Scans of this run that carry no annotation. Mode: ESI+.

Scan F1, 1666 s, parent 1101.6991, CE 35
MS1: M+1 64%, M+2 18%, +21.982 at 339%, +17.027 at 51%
ms2 <- data.frame(peak_mz = c(1084.6886, 1083.5348, 1044.4849, 1043.3922, 892.3628, 891.3457, 859.4136, 745.4100, 666.2686, 665.2582, 648.3839, 647.2875, 632.3422, 607.3435, 486.2637, 485.3260, 391.2921, 339.2503),
  h = c(12, 20, 6, 31, 12, 6, 3, 3, 29, 100, 7, 20, 4, 9, 8, 11, 4, 5))

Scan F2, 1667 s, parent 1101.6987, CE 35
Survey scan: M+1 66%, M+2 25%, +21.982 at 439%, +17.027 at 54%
ms2 <- data.frame(peak_mz = c(1084.5530, 1083.5757, 1044.4473, 1043.4548, 892.3698, 891.3915, 834.4047, 745.4012, 666.2588, 665.2696, 648.2822, 647.3090, 632.3658, 607.3364, 504.2817, 486.2399, 485.2399, 339.1454),
  h = c(9, 23, 8, 34, 15, 4, 5, 4, 22, 100, 5, 19, 4, 11, 4, 7, 14, 7))

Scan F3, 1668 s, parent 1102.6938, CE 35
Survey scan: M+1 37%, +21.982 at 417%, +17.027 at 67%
ms2 <- data.frame(peak_mz = c(1084.5872, 1083.5385, 1044.4290, 1043.4413, 893.3326, 892.2565, 891.4083, 667.3316, 666.2190, 665.2396, 648.3497, 647.2959, 607.2887, 536.2902, 504.2581, 486.2562, 485.3029, 339.3210),
  h = c(12, 22, 19, 38, 6, 15, 4, 5, 38, 100, 6, 23, 9, 4, 6, 11, 13, 6))

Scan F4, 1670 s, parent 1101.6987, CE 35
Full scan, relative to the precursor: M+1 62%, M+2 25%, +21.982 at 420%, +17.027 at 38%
ms2 <- data.frame(peak_mz = c(1084.6069, 1083.6229, 1044.3873, 1043.4286, 892.2798, 891.4069, 859.4664, 666.3062, 665.2300, 648.2444, 647.2874, 632.2865, 607.3478, 504.1795, 486.3706, 485.3456, 391.1603, 339.2057),
  h = c(10, 18, 6, 28, 12, 6, 4, 23, 100, 8, 21, 6, 10, 5, 8, 14, 3, 4))

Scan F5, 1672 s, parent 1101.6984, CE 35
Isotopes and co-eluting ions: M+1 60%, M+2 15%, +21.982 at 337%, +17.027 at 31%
ms2 <- data.frame(peak_mz = c(1084.7059, 1083.6504, 1083.0465, 1044.3961, 1043.3817, 892.4261, 891.5756, 834.4181, 745.2468, 666.2782, 665.2780, 648.2399, 647.2626, 607.2170, 504.2239, 486.2378, 485.2690, 339.1439),
  h = c(10, 22, 6, 5, 33, 15, 4, 5, 4, 21, 100, 6, 21, 8, 4, 9, 12, 5))

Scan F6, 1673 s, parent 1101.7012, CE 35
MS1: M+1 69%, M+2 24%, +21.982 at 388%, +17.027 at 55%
ms2 <- data.frame(peak_mz = c(1084.5486, 1083.5441, 1044.3680, 1043.3885, 892.3783, 891.5609, 834.4327, 745.3899, 666.3539, 665.2984, 648.3474, 647.2638, 632.2695, 607.1918, 504.1991, 486.1867, 485.2175, 339.1229),
  h = c(14, 25, 6, 35, 11, 6, 4, 3, 20, 100, 6, 20, 3, 9, 5, 12, 13, 5))

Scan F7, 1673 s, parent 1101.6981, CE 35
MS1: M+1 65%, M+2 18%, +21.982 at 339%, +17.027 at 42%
ms2 <- data.frame(peak_mz = c(1084.7050, 1083.5078, 1044.4489, 1043.3857, 893.4515, 892.3666, 745.3144, 666.3859, 665.2964, 648.2433, 647.2509, 632.2582, 607.2192, 504.2783, 486.2111, 485.2520, 391.3702, 339.1614),
  h = c(13, 27, 10, 35, 4, 10, 7, 28, 100, 8, 28, 4, 12, 4, 8, 12, 5, 6))

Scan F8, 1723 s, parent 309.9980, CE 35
ms2 <- data.frame(peak_mz = c(281.0947, 279.9984, 266.9601, 265.9496, 245.0349, 244.0298, 238.0513, 222.9476, 216.0070, 209.1821, 208.0628, 203.0778, 202.0216, 179.9962, 175.0876),
  h = c(11, 100, 6, 59, 28, 91, 3, 3, 3, 11, 6, 2, 31, 4, 9))

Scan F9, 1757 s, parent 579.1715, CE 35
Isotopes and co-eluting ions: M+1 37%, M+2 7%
ms2 <- data.frame(peak_mz = c(433.0205, 287.2157),
  h = c(100, 6))

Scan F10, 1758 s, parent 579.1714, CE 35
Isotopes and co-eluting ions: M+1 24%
ms2 <- data.frame(peak_mz = c(432.9630, 287.0360),
  h = c(100, 6))

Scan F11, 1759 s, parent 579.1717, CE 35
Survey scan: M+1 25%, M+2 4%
ms2 <- data.frame(peak_mz = c(432.9832, 287.0376),
  h = c(100, 7))

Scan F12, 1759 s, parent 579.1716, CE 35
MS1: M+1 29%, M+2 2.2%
ms2 <- data.frame(peak_mz = c(433.0223, 287.1917),
  h = c(100, 6))

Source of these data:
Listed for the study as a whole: Arabidopsis thaliana, blank sample
MS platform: LTQ-FT (Thermo Fisher Scientific)
Sample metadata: ecotype: Col-0; tissue: leaf; organism: Arabidopsis thaliana
Dataset: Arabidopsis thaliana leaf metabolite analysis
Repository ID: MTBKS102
